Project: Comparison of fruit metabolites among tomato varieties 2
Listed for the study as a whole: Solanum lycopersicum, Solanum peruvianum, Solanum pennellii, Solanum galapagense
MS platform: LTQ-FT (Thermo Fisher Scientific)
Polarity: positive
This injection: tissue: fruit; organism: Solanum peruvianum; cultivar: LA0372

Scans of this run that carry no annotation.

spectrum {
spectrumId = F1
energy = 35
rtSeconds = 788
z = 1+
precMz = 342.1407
# Mass	RelativeIntensity
180.098	999
}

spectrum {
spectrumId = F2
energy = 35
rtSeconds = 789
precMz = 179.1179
# Mass	RelativeIntensity
91.033	42
95.132	42
110.073	40
115.157	21
122.161	65
125.131	34
133.094	288
138.155	256
147.111	175
151.079	380
156.055	117
158.095	348
161.197	999
162.167	324
166.793	171
169.812	117
}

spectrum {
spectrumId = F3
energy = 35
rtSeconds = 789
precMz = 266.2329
# Mass	RelativeIntensity
136.128	35
166.044	49
167.036	81
174.082	66
180.218	91
192.070	584
193.192	82
194.196	54
195.112	35
202.093	536
206.080	108
220.158	621
222.195	61
222.860	77
230.205	51
238.015	999
239.069	36
248.126	879
249.269	102
250.195	50
251.075	35
258.211	115
}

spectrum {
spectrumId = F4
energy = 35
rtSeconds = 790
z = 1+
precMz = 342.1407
# Mass	RelativeIntensity
180.106	999
}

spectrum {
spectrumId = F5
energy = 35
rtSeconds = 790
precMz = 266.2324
# Mass	RelativeIntensity
166.146	95
167.135	71
173.955	46
180.205	49
192.076	257
193.164	55
195.222	47
202.026	538
202.908	26
205.951	71
220.160	350
221.047	37
222.184	77
223.043	44
225.054	25
238.045	999
243.240	46
248.184	646
249.006	51
250.186	49
251.057	49
257.740	103
}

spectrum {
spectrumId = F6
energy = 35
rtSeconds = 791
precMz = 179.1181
# Mass	RelativeIntensity
73.062	32
95.106	69
109.098	43
119.081	123
121.039	133
123.139	109
125.085	51
132.076	27
135.155	128
138.065	318
147.134	282
151.137	637
156.018	90
158.065	396
161.117	999
162.189	351
}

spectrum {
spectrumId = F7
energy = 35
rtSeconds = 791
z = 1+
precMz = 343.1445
# Mass	RelativeIntensity
180.086	682
181.078	999
228.125	106
325.108	24
}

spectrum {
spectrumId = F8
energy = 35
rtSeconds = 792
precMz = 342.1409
# Mass	RelativeIntensity
180.139	999
}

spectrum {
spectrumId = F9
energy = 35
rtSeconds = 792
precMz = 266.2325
# Mass	RelativeIntensity
152.124	29
166.057	135
174.072	75
180.147	57
182.054	34
192.065	43
194.900	73
202.026	522
203.076	66
206.132	48
220.148	59
222.268	186
223.175	62
225.184	45
230.159	35
237.965	999
239.025	65
242.994	110
248.072	249
249.130	77
250.772	150
257.969	306
}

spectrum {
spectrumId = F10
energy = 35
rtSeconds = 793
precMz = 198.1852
# Mass	RelativeIntensity
81.117	603
91.067	51
93.132	570
105.145	117
109.145	78
121.123	999
130.141	41
135.058	119
142.175	133
152.090	96
154.021	51
157.151	35
163.199	237
166.149	66
180.218	581
181.148	186
183.109	26
}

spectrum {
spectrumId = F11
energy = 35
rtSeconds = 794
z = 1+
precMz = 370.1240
# Mass	RelativeIntensity
176.086	153
208.070	999
}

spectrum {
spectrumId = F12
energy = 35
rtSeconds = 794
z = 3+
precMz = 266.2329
# Mass	RelativeIntensity
166.116	98
166.989	66
174.101	78
180.416	35
184.655	42
192.124	62
195.162	60
202.050	568
206.020	68
220.172	102
221.153	64
222.256	67
237.994	999
238.907	45
243.236	79
248.276	210
249.140	100
250.778	90
254.222	41
257.603	238
307.163	42
310.303	155
}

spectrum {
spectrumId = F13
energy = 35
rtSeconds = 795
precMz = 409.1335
# Mass	RelativeIntensity
156.966	89
191.218	164
233.260	201
243.934	414
247.209	155
259.282	141
261.854	85
269.208	87
280.250	97
285.320	97
291.049	182
294.857	98
313.756	151
316.924	104
334.068	197
342.751	215
348.279	103
363.288	472
365.073	218
383.744	266
385.853	96
391.187	999
}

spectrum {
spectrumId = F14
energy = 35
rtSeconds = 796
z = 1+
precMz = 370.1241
# Mass	RelativeIntensity
176.082	156
208.061	999
}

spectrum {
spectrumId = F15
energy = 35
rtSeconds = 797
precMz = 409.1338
# Mass	RelativeIntensity
155.143	57
233.183	124
244.034	200
248.043	106
261.044	180
269.324	83
277.161	196
291.352	220
293.262	100
295.179	148
312.979	58
313.792	83
318.242	196
330.129	58
346.810	56
365.094	143
373.430	68
386.900	84
390.191	94
391.248	999
396.432	72
399.902	139
}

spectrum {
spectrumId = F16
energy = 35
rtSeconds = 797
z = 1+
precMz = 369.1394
# Mass	RelativeIntensity
176.128	205
208.126	999
237.033	45
327.284	81
351.074	24
}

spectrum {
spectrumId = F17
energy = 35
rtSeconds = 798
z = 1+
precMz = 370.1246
# Mass	RelativeIntensity
176.073	160
208.107	999
}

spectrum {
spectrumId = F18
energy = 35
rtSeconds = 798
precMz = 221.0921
# Mass	RelativeIntensity
204.072	999
}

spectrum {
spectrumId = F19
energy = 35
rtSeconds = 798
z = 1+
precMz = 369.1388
# Mass	RelativeIntensity
176.032	210
206.959	22
208.190	999
236.996	41
323.186	30
327.131	189
345.289	43
351.044	88
}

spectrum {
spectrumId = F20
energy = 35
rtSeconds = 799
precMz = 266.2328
# Mass	RelativeIntensity
138.132	22
145.027	21
166.088	82
167.037	57
173.932	52
192.230	30
194.034	26
195.062	46
202.101	519
206.132	45
220.158	81
223.191	23
229.942	26
238.029	999
238.989	68
247.720	45
250.991	99
258.216	80
}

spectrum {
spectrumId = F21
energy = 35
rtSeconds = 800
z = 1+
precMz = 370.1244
# Mass	RelativeIntensity
176.078	160
208.105	999
}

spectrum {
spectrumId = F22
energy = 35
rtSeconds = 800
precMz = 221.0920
# Mass	RelativeIntensity
204.103	999
}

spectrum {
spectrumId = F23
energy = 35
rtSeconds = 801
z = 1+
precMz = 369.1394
# Mass	RelativeIntensity
108.918	35
157.193	29
176.127	132
177.221	36
185.976	41
188.865	26
208.138	999
237.151	182
261.036	22
271.306	39
273.898	26
278.924	42
293.169	27
303.226	52
309.931	62
323.070	22
327.269	92
328.345	166
351.060	112
357.813	25
359.858	90
364.155	40
}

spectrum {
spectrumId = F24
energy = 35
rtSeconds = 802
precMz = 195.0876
# Mass	RelativeIntensity
138.055	999
151.166	28
153.043	685
154.038	48
177.020	38
}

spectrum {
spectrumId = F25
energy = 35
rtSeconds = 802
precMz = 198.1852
# Mass	RelativeIntensity
69.056	528
71.102	55
81.063	325
83.117	999
91.126	25
95.097	585
97.052	931
100.077	388
105.959	21
121.102	599
123.096	103
124.103	44
125.150	184
135.089	153
140.089	38
157.055	24
180.223	338
181.057	41
186.094	40
}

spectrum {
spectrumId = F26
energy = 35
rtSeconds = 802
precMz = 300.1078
# Mass	RelativeIntensity
138.158	999
140.148	21
144.114	30
162.176	108
180.162	74
204.044	94
246.191	348
264.157	59
282.118	386
283.258	30
291.026	26
}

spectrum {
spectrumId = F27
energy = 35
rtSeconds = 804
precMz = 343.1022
# Mass	RelativeIntensity
117.899	85
138.876	170
181.092	999
201.005	81
211.079	56
270.986	65
274.055	169
275.067	361
281.039	90
287.046	68
297.262	115
299.208	83
314.262	55
315.311	104
316.663	54
317.735	69
321.658	55
325.047	725
326.861	114
328.700	117
334.249	100
334.886	65
}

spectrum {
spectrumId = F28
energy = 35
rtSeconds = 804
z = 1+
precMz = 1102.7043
# Mass	RelativeIntensity
339.346	78
392.268	37
485.366	154
486.307	195
487.156	60
607.291	66
608.340	122
647.251	131
648.239	235
665.207	733
666.362	999
746.245	34
875.615	40
891.506	56
892.382	141
893.354	67
971.542	34
989.482	40
1044.453	207
1074.438	51
1083.977	44
1084.629	484
}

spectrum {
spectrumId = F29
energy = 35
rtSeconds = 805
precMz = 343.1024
# Mass	RelativeIntensity
115.980	79
138.180	105
180.127	237
181.133	999
190.984	83
211.227	88
214.763	105
240.227	106
252.919	124
260.907	104
271.291	89
272.182	76
275.079	515
297.132	430
298.097	124
298.877	118
307.035	205
312.973	94
314.916	134
324.998	660
326.212	95
331.761	235
}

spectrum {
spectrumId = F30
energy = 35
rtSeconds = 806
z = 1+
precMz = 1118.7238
# Mass	RelativeIntensity
987.876	588
1005.315	999
}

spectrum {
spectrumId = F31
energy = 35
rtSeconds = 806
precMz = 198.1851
# Mass	RelativeIntensity
79.076	199
86.081	182
90.992	24
97.070	999
99.131	48
104.939	53
109.126	152
114.107	393
121.160	639
125.168	281
128.156	299
135.175	112
137.109	71
153.175	25
157.032	26
163.070	197
180.181	335
181.227	84
188.895	37
}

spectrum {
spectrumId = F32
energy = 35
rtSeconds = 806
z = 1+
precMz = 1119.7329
# Mass	RelativeIntensity
942.352	852
1076.045	999
}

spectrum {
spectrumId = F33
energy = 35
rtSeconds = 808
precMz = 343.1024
# Mass	RelativeIntensity
133.017	146
163.177	77
179.934	238
181.123	785
212.108	68
215.035	69
230.286	210
243.032	97
264.243	106
274.196	117
275.156	603
276.857	152
279.775	210
307.954	163
311.759	101
314.812	108
315.774	60
320.136	125
325.042	999
326.127	123
330.404	142
333.884	366
}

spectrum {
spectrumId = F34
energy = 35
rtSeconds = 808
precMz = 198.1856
# Mass	RelativeIntensity
73.072	35
76.980	44
84.062	61
98.134	117
99.097	81
105.064	145
111.142	821
112.148	36
119.080	114
122.042	29
123.158	267
125.165	613
133.011	62
138.136	278
139.156	301
142.132	194
180.213	999
181.152	177
189.189	34
}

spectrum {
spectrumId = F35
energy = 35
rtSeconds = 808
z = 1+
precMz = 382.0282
# Mass	RelativeIntensity
313.980	999
364.126	73
}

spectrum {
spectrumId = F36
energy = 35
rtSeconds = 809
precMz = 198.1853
# Mass	RelativeIntensity
68.050	21
71.070	276
87.990	48
91.083	47
93.098	999
100.124	902
105.091	179
110.134	151
113.130	25
116.104	54
119.088	36
124.104	228
137.173	31
141.027	38
142.041	249
151.997	83
153.049	37
156.087	471
157.027	37
174.895	39
178.161	39
180.176	578
}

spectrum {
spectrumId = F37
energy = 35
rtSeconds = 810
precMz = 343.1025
# Mass	RelativeIntensity
139.127	103
192.235	93
205.128	305
211.148	80
217.061	155
229.023	102
240.243	314
252.773	91
261.866	161
265.041	119
271.240	193
274.223	213
274.956	496
283.168	79
297.186	289
297.948	100
311.841	216
316.012	105
325.172	999
327.259	101
334.111	314
334.818	105
}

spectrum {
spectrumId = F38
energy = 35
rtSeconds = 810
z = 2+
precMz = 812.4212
# Mass	RelativeIntensity
666.579	75
667.519	107
680.601	326
681.403	352
723.689	131
728.887	63
729.538	55
736.773	317
737.713	999
738.443	223
789.424	249
794.301	98
795.038	65
996.331	47
1066.529	55
1067.489	58
1068.521	46
1165.545	96
1166.535	95
1167.523	130
1223.510	45
1224.574	73
}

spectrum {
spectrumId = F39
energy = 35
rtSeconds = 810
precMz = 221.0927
# Mass	RelativeIntensity
204.114	999
}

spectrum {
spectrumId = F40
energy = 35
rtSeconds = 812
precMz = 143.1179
# Mass	RelativeIntensity
69.094	20
100.919	218
102.043	402
115.150	72
125.146	999
}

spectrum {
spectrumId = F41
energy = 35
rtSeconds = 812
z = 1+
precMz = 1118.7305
# Mass	RelativeIntensity
957.229	177
1044.991	999
1072.899	51
}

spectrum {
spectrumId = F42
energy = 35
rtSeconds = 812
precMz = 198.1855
# Mass	RelativeIntensity
71.100	140
83.108	999
84.116	41
86.109	167
96.089	73
98.029	60
99.065	57
105.049	79
106.088	51
107.094	584
111.121	342
123.093	78
124.147	103
133.106	30
135.141	148
139.161	104
152.106	33
156.880	27
163.193	257
170.041	47
180.197	407
181.040	70
}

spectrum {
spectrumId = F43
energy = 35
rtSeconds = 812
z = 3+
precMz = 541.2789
# Mass	RelativeIntensity
491.357	122
497.843	29
509.746	104
525.696	79
582.889	21
680.074	63
736.545	999
737.386	36
}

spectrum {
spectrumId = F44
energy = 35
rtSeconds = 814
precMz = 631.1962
# Mass	RelativeIntensity
307.077	404
417.403	34
436.385	32
446.409	40
469.080	999
585.273	25
598.968	39
613.028	68
}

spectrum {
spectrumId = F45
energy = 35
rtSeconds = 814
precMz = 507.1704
# Mass	RelativeIntensity
183.231	208
237.128	234
323.053	110
341.291	103
355.711	314
366.712	180
367.719	195
378.338	130
384.780	251
387.414	103
402.184	108
405.173	152
409.401	129
416.325	128
429.205	555
432.311	348
463.727	220
471.142	112
472.088	116
485.435	108
489.078	999
497.919	215
}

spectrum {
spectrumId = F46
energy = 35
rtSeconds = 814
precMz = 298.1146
# Mass	RelativeIntensity
152.085	457
166.078	999
280.148	23
}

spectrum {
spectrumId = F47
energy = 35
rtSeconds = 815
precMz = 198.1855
# Mass	RelativeIntensity
57.953	47
97.115	999
97.979	27
102.075	23
105.033	60
106.107	26
110.068	52
119.083	72
125.139	314
127.041	38
137.173	69
139.088	103
140.044	23
153.967	69
156.162	132
156.984	37
161.045	43
163.191	222
166.134	25
180.126	526
181.106	173
}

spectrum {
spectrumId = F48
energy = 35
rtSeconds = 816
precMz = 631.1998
# Mass	RelativeIntensity
188.152	22
242.777	20
307.121	316
340.277	21
413.373	24
451.158	73
469.085	999
498.276	46
535.235	22
548.976	38
551.868	29
577.218	25
587.022	34
599.359	32
614.469	27
}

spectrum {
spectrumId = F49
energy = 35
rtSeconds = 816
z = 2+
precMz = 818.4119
# Mass	RelativeIntensity
472.181	66
571.315	75
642.372	61
666.035	196
679.964	612
687.672	84
722.405	135
736.563	735
744.292	89
777.341	123
778.073	539
786.620	999
800.800	160
994.481	94
1065.478	172
1066.572	83
1164.517	450
1165.506	191
1221.501	144
1222.485	58
1358.497	74
1359.632	61
}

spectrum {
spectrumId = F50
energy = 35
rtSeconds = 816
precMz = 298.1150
# Mass	RelativeIntensity
152.103	999
166.077	414
280.184	43
}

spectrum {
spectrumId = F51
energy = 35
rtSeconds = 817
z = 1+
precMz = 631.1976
# Mass	RelativeIntensity
307.157	287
349.134	67
436.170	34
469.111	999
499.859	21
543.672	20
599.462	26
613.234	40
}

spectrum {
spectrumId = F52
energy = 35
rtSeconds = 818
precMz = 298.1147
# Mass	RelativeIntensity
152.049	999
166.172	111
280.132	25
}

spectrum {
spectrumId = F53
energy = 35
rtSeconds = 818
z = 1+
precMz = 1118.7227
# Mass	RelativeIntensity
325.041	999
664.250	402
1013.607	215
1086.523	527
}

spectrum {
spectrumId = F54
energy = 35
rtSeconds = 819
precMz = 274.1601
# Mass	RelativeIntensity
181.069	224
184.165	999
185.119	61
222.111	150
238.180	170
256.099	79
266.332	31
}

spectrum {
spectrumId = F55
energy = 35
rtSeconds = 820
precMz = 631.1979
# Mass	RelativeIntensity
303.099	21
307.195	334
319.678	22
349.151	52
423.055	31
450.741	37
451.432	24
469.010	999
508.051	49
510.674	21
524.526	23
599.540	40
612.636	30
}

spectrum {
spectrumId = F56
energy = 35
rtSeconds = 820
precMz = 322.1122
# Mass	RelativeIntensity
125.035	33
143.148	145
201.071	20
249.930	35
250.789	45
254.277	23
269.221	32
286.299	64
286.973	152
304.322	506
305.050	999
}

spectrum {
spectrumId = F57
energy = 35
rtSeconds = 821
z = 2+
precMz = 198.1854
# Mass	RelativeIntensity
67.127	256
69.153	529
72.142	195
79.185	178
81.139	442
83.171	999
86.171	194
93.153	386
95.163	607
97.133	957
100.155	355
107.172	497
111.164	277
114.127	256
121.156	554
123.967	122
125.124	252
128.152	313
135.115	128
139.210	145
180.139	794
181.070	130
}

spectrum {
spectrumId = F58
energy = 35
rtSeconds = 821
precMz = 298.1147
# Mass	RelativeIntensity
152.034	999
166.045	151
280.011	113
289.306	28
}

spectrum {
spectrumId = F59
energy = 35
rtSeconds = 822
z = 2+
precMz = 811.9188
# Mass	RelativeIntensity
666.223	86
667.100	107
680.338	373
681.050	342
722.670	58
723.537	111
728.305	71
729.092	36
736.725	434
737.482	999
789.010	231
794.136	146
802.383	41
995.353	31
1066.562	76
1067.526	59
1164.478	69
1165.499	94
1166.498	176
1167.648	36
1222.625	47
1223.533	98
}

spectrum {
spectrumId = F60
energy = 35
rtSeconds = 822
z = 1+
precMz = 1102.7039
# Mass	RelativeIntensity
339.343	38
485.357	170
486.362	232
487.325	68
504.200	46
505.199	53
599.124	40
607.421	56
608.294	51
620.174	36
633.290	46
647.238	183
648.338	276
665.286	661
666.309	999
834.369	39
892.369	147
893.415	84
971.557	106
989.468	42
1044.473	248
1084.592	409
}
